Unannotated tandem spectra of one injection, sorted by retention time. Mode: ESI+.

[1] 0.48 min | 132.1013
-----
75.022 : 0.11
86.098 : 1.00
87.044 : 0.10
119.044 : 0.13
120.979 : 0.08
130.019 : 0.11
132.099 : 0.59
-----

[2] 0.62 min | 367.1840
-----
160.077 : 0.05
177.050 : 0.03
204.090 : 0.03
232.104 : 0.04
245.071 : 0.06
255.106 : 0.05
261.109 : 0.03
273.101 : 0.04
280.974 : 0.03
281.017 : 0.05
281.065 : 0.05
286.913 : 0.03
310.949 : 0.03
320.998 : 0.04
322.126 : 0.10
365.104 : 0.13
367.189 : 1.00
-----

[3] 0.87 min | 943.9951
-----
173.079 : 0.13
325.115 : 0.08
389.101 : 0.08
395.889 : 0.07
476.031 : 0.07
527.018 : 0.08
644.944 : 0.08
648.400 : 0.11
663.386 : 0.07
676.773 : 0.06
680.695 : 0.06
686.990 : 0.06
709.826 : 0.08
747.106 : 0.07
754.731 : 0.07
763.492 : 0.10
784.725 : 0.10
792.811 : 0.10
800.175 : 0.10
828.845 : 0.07
830.684 : 0.05
840.350 : 0.09
847.954 : 0.07
855.970 : 0.07
893.838 : 0.08
904.667 : 0.07
943.997 : 1.00
-----

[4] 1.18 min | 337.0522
-----
105.034 : 0.06
145.026 : 0.03
156.103 : 0.04
160.991 : 0.04
161.074 : 0.04
187.087 : 0.02
239.030 : 0.06
256.052 : 0.04
260.105 : 0.03
263.145 : 0.04
291.033 : 0.03
321.146 : 0.03
337.048 : 1.00
-----

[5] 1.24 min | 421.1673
-----
97.068 : 0.08
105.031 : 0.07
116.017 : 0.10
126.970 : 0.05
143.987 : 0.05
145.048 : 0.05
162.019 : 0.08
170.056 : 0.08
180.053 : 0.05
201.062 : 0.07
205.118 : 0.04
219.015 : 0.05
223.139 : 0.05
233.050 : 0.09
252.971 : 0.06
256.925 : 0.07
273.091 : 0.04
284.018 : 0.06
308.084 : 0.07
318.083 : 0.05
327.006 : 0.04
363.122 : 0.09
374.940 : 0.07
376.140 : 0.05
401.175 : 0.04
404.152 : 0.07
419.110 : 0.10
421.169 : 1.00
-----

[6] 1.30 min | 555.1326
-----
141.016 : 0.10
144.079 : 0.09
177.051 : 0.15
188.069 : 0.53
205.045 : 0.13
205.098 : 0.74
206.094 : 0.27
211.080 : 0.13
223.042 : 0.09
229.048 : 0.15
288.121 : 0.12
379.024 : 0.12
393.120 : 0.10
394.086 : 0.12
394.935 : 0.09
405.112 : 0.15
412.037 : 0.12
417.986 : 0.10
423.961 : 0.14
431.073 : 0.09
448.929 : 0.12
452.125 : 0.11
466.958 : 0.09
488.030 : 0.10
507.082 : 0.10
537.336 : 0.10
552.183 : 0.13
555.132 : 1.00
-----

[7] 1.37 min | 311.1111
-----
83.049 : 1.00
90.915 : 0.10
91.053 : 0.19
105.033 : 0.15
132.041 : 0.13
137.054 : 0.13
154.086 : 0.13
158.073 : 0.12
171.013 : 0.14
174.968 : 0.17
183.097 : 0.16
191.065 : 0.15
194.924 : 0.09
197.055 : 0.18
202.063 : 0.11
203.067 : 0.23
205.087 : 0.11
221.078 : 0.16
232.115 : 0.20
243.069 : 0.15
257.054 : 0.10
264.911 : 0.10
265.050 : 0.09
275.076 : 0.13
285.014 : 0.13
293.064 : 0.11
293.092 : 0.14
311.109 : 0.48
-----

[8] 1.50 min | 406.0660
-----
91.052 : 0.03
103.036 : 0.02
136.055 : 0.04
145.029 : 0.13
158.996 : 0.02
162.021 : 0.03
169.043 : 0.04
172.111 : 0.03
176.863 : 0.02
177.020 : 0.04
177.053 : 1.00
178.054 : 0.07
183.000 : 0.02
199.036 : 0.02
215.008 : 0.03
223.056 : 0.02
227.178 : 0.04
233.025 : 0.12
245.081 : 0.03
245.099 : 0.04
259.113 : 0.02
285.011 : 0.02
285.081 : 0.03
287.047 : 0.04
317.111 : 0.05
320.992 : 0.04
345.055 : 0.04
372.154 : 0.03
-----

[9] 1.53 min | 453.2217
-----
83.048 : 0.12
97.026 : 0.08
115.059 : 0.05
117.053 : 0.05
148.073 : 0.13
160.075 : 0.21
171.025 : 0.04
178.087 : 0.08
179.064 : 0.04
179.092 : 0.04
191.117 : 0.11
214.081 : 0.04
222.097 : 0.06
230.105 : 0.05
242.106 : 0.04
245.095 : 0.04
249.060 : 0.04
255.012 : 0.06
267.043 : 0.04
290.156 : 0.04
292.111 : 0.05
292.218 : 0.04
298.098 : 0.04
340.005 : 0.04
364.142 : 0.04
413.006 : 0.04
423.408 : 0.05
453.223 : 1.00
-----

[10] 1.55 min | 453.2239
-----
83.049 : 0.10
89.037 : 0.07
114.126 : 0.08
123.116 : 0.13
148.075 : 0.18
151.118 : 0.08
165.096 : 0.09
177.053 : 0.39
179.107 : 0.12
192.101 : 0.11
206.043 : 0.14
207.049 : 0.08
214.096 : 0.08
221.075 : 0.13
233.995 : 0.07
236.005 : 0.08
254.996 : 0.17
266.998 : 0.11
273.136 : 0.08
276.146 : 0.10
292.117 : 0.09
308.142 : 0.12
371.051 : 0.11
404.184 : 0.08
407.034 : 0.08
410.020 : 0.08
451.241 : 0.08
453.218 : 1.00
-----

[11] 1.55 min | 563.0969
-----
106.035 : 0.08
120.048 : 0.10
128.076 : 0.15
145.025 : 0.16
147.036 : 0.14
159.075 : 0.11
177.053 : 1.00
189.125 : 0.09
202.053 : 0.10
203.076 : 0.13
218.003 : 0.19
220.988 : 0.10
246.988 : 0.09
257.017 : 0.09
269.101 : 0.09
279.041 : 0.09
282.079 : 0.10
307.127 : 0.15
309.011 : 0.09
328.142 : 0.10
339.159 : 0.09
342.970 : 0.09
421.172 : 0.09
425.040 : 0.20
441.027 : 0.12
489.117 : 0.11
549.016 : 0.09
553.030 : 0.15
-----

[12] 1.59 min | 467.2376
-----
121.099 : 0.07
145.028 : 0.08
148.088 : 0.05
160.074 : 0.06
160.099 : 0.05
177.052 : 0.06
192.997 : 0.08
200.064 : 0.06
205.132 : 0.05
217.051 : 0.06
220.102 : 0.06
227.095 : 0.06
231.041 : 0.07
232.105 : 0.06
237.070 : 0.06
240.910 : 0.08
251.023 : 0.12
261.032 : 0.06
310.125 : 0.07
326.128 : 0.07
349.017 : 0.13
356.028 : 0.08
367.009 : 0.06
379.126 : 0.08
406.181 : 0.06
445.087 : 0.06
465.204 : 0.05
467.236 : 1.00
-----

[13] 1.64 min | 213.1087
-----
162.001 : 0.08
167.007 : 0.09
167.105 : 0.12
173.988 : 0.05
193.027 : 0.16
195.113 : 0.12
213.109 : 1.00
-----

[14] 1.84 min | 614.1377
-----
231.077 : 0.22
251.076 : 0.25
269.001 : 0.22
271.113 : 0.34
279.071 : 0.25
295.062 : 0.28
323.037 : 0.26
349.073 : 0.26
365.059 : 0.23
403.090 : 0.23
407.083 : 0.33
415.056 : 0.24
429.048 : 0.24
437.094 : 0.23
440.089 : 0.22
449.143 : 0.30
475.141 : 0.22
478.151 : 0.22
479.092 : 0.25
497.093 : 0.25
509.106 : 0.43
527.104 : 1.00
535.081 : 0.22
581.134 : 0.33
594.254 : 0.31
595.190 : 0.31
599.135 : 0.57
599.281 : 0.23
-----

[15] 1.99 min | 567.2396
-----
110.101 : 0.14
149.061 : 0.15
156.074 : 0.12
164.051 : 0.14
177.055 : 0.27
181.988 : 0.14
209.152 : 0.17
226.784 : 0.13
227.160 : 0.31
241.182 : 0.12
259.117 : 0.33
260.127 : 0.13
291.013 : 0.12
300.984 : 0.23
302.118 : 0.12
313.113 : 0.14
351.060 : 0.12
387.053 : 0.17
415.074 : 0.15
419.089 : 0.15
458.677 : 0.12
479.167 : 0.18
481.209 : 0.57
501.100 : 0.15
503.127 : 0.14
506.983 : 0.16
525.166 : 0.13
567.245 : 1.00
-----

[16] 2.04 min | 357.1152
-----
99.040 : 0.01
119.051 : 0.03
162.056 : 0.02
173.112 : 0.03
197.114 : 0.01
206.976 : 0.01
219.013 : 0.02
225.801 : 0.03
230.111 : 0.02
245.059 : 0.02
252.105 : 0.02
254.124 : 0.02
271.008 : 0.02
271.090 : 0.02
283.110 : 0.03
286.998 : 0.03
289.059 : 0.01
310.924 : 0.02
313.125 : 0.11
314.013 : 0.02
314.137 : 0.03
319.061 : 0.02
335.113 : 0.03
339.127 : 0.03
355.164 : 0.01
357.115 : 1.00
-----

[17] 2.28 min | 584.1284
-----
128.046 : 0.17
184.054 : 0.16
195.057 : 0.21
284.066 : 0.22
307.102 : 0.14
313.073 : 0.32
317.078 : 0.14
338.066 : 0.15
343.978 : 0.21
353.097 : 0.15
365.072 : 0.15
369.022 : 0.27
370.035 : 0.15
387.035 : 0.19
399.045 : 0.17
404.982 : 0.18
415.100 : 0.15
429.046 : 0.15
433.124 : 0.26
437.088 : 0.89
454.080 : 0.17
455.093 : 1.00
456.103 : 0.30
458.082 : 0.20
467.102 : 0.16
474.094 : 0.19
518.105 : 0.22
565.151 : 0.20
-----

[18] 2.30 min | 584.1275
-----
149.058 : 0.21
186.025 : 0.11
255.102 : 0.10
265.085 : 0.10
268.115 : 0.11
284.070 : 0.14
301.134 : 0.10
304.002 : 0.11
313.047 : 0.10
313.076 : 0.22
335.056 : 0.10
353.064 : 0.16
353.097 : 0.17
379.083 : 0.18
384.654 : 0.13
405.051 : 0.25
433.113 : 0.11
437.080 : 0.10
455.090 : 0.10
456.097 : 0.14
471.079 : 0.10
489.057 : 0.15
500.098 : 0.11
524.609 : 0.13
524.646 : 0.14
565.151 : 0.21
581.297 : 0.10
584.134 : 1.00
-----

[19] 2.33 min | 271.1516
-----
109.105 : 0.04
150.012 : 0.05
176.040 : 0.03
198.018 : 0.03
236.166 : 0.02
244.990 : 0.04
250.932 : 0.02
252.098 : 0.04
255.175 : 0.05
262.127 : 0.03
265.100 : 0.04
271.150 : 1.00
-----

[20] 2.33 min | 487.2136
-----
131.084 : 0.09
149.060 : 0.08
158.060 : 0.07
161.096 : 0.07
163.054 : 0.08
198.966 : 0.10
202.132 : 0.10
207.068 : 0.08
211.149 : 0.07
219.030 : 0.08
239.139 : 0.09
240.113 : 0.10
254.141 : 0.08
311.093 : 0.09
311.150 : 0.19
317.019 : 0.09
320.078 : 0.10
322.082 : 0.07
325.146 : 0.08
327.151 : 0.10
336.105 : 0.13
393.104 : 0.10
420.285 : 0.08
421.046 : 0.08
423.121 : 0.10
467.103 : 0.10
484.194 : 0.08
487.216 : 1.00
-----

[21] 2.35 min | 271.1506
-----
164.947 : 0.04
172.949 : 0.05
190.972 : 0.08
246.960 : 0.07
260.099 : 0.08
269.086 : 0.04
271.150 : 1.00
-----

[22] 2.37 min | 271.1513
-----
137.022 : 0.10
149.100 : 0.11
151.998 : 0.06
162.031 : 0.08
167.024 : 0.09
181.117 : 0.06
183.103 : 0.08
191.053 : 0.07
201.010 : 0.07
210.999 : 0.05
211.144 : 0.12
227.035 : 0.04
247.087 : 0.16
248.092 : 0.05
252.096 : 0.08
261.015 : 0.11
271.149 : 1.00
-----

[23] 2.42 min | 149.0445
-----
89.061 : 0.05
91.057 : 0.10
133.012 : 0.20
149.048 : 1.00
-----

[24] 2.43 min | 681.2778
-----
120.043 : 0.09
181.082 : 0.11
188.089 : 0.18
204.063 : 0.15
204.119 : 0.09
205.066 : 0.19
206.075 : 0.09
218.095 : 0.08
237.099 : 0.08
249.064 : 0.08
259.105 : 0.32
260.113 : 0.18
269.094 : 0.08
301.121 : 0.95
313.120 : 0.10
314.125 : 0.14
319.130 : 1.00
320.131 : 0.19
336.140 : 0.13
337.134 : 0.59
338.143 : 0.29
345.144 : 0.16
452.131 : 0.08
496.502 : 0.08
621.305 : 0.11
663.273 : 0.14
664.262 : 0.12
681.276 : 0.14
-----

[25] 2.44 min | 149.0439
-----
80.946 : 0.32
115.008 : 0.34
117.031 : 0.54
133.015 : 0.78
149.048 : 1.00
-----

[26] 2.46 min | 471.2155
-----
83.049 : 0.05
87.043 : 0.07
111.118 : 0.05
125.097 : 0.07
127.035 : 0.07
128.043 : 0.06
137.060 : 0.05
159.121 : 0.06
160.079 : 0.08
163.054 : 0.06
250.151 : 0.07
261.962 : 0.06
301.101 : 0.06
316.021 : 0.07
325.079 : 0.06
334.025 : 0.07
334.099 : 0.09
356.118 : 0.08
367.081 : 0.06
377.056 : 0.06
385.144 : 0.06
410.668 : 0.06
413.140 : 0.07
416.758 : 0.06
426.144 : 0.08
426.188 : 0.07
458.103 : 0.10
471.211 : 1.00
-----

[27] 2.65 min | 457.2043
-----
131.004 : 0.16
157.103 : 0.10
159.069 : 0.08
191.024 : 0.19
193.034 : 0.11
209.033 : 0.10
211.180 : 0.07
219.108 : 0.08
221.137 : 0.12
231.105 : 0.10
251.092 : 0.07
253.027 : 0.09
263.098 : 0.11
284.017 : 0.08
299.142 : 0.09
302.115 : 0.07
324.200 : 0.09
342.132 : 0.07
384.130 : 0.10
386.115 : 0.07
403.119 : 0.09
413.096 : 0.13
421.015 : 0.09
429.049 : 0.08
454.194 : 0.09
455.137 : 0.09
455.212 : 0.25
457.208 : 1.00
-----

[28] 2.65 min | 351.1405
-----
86.093 : 0.03
117.081 : 0.05
121.073 : 0.05
122.102 : 0.04
126.999 : 0.36
143.078 : 0.03
149.068 : 0.04
161.017 : 0.03
193.014 : 0.03
200.978 : 0.05
227.198 : 0.03
233.026 : 0.04
237.109 : 0.04
243.056 : 0.08
247.129 : 0.91
248.132 : 0.16
257.244 : 0.03
261.067 : 0.09
265.138 : 0.24
271.061 : 0.22
288.154 : 0.03
315.137 : 0.06
318.057 : 0.04
318.089 : 0.05
319.076 : 0.06
327.070 : 0.08
341.063 : 0.05
351.140 : 1.00
-----

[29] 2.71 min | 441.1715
-----
98.031 : 0.07
107.084 : 0.06
121.065 : 0.07
127.041 : 0.06
172.153 : 0.07
175.079 : 0.06
186.052 : 0.08
203.053 : 0.07
207.119 : 0.06
231.055 : 0.10
232.976 : 0.06
280.098 : 0.07
289.051 : 0.32
289.089 : 0.07
293.137 : 0.07
302.096 : 0.06
308.298 : 0.06
360.033 : 0.06
369.124 : 0.08
393.220 : 0.08
397.190 : 0.08
398.186 : 0.07
398.411 : 0.06
414.151 : 0.08
423.160 : 0.06
439.166 : 0.08
439.219 : 0.11
441.177 : 1.00
-----

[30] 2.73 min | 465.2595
-----
99.044 : 0.08
140.070 : 0.07
160.078 : 0.09
165.083 : 0.08
190.952 : 0.06
205.117 : 0.07
213.100 : 0.09
220.099 : 0.08
225.036 : 0.06
231.086 : 0.06
245.135 : 0.07
249.057 : 0.07
255.151 : 0.07
283.162 : 0.07
301.044 : 0.06
303.152 : 0.08
305.117 : 0.07
311.142 : 0.06
317.073 : 0.09
324.033 : 0.06
341.086 : 0.06
355.167 : 0.06
377.153 : 0.07
396.916 : 0.06
406.179 : 0.11
420.207 : 0.11
457.129 : 0.06
465.259 : 1.00
-----

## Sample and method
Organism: Citrus sinensis
MS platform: maXis 4G
Sample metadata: material: leaf; extract: ethanol (100%)
Dataset: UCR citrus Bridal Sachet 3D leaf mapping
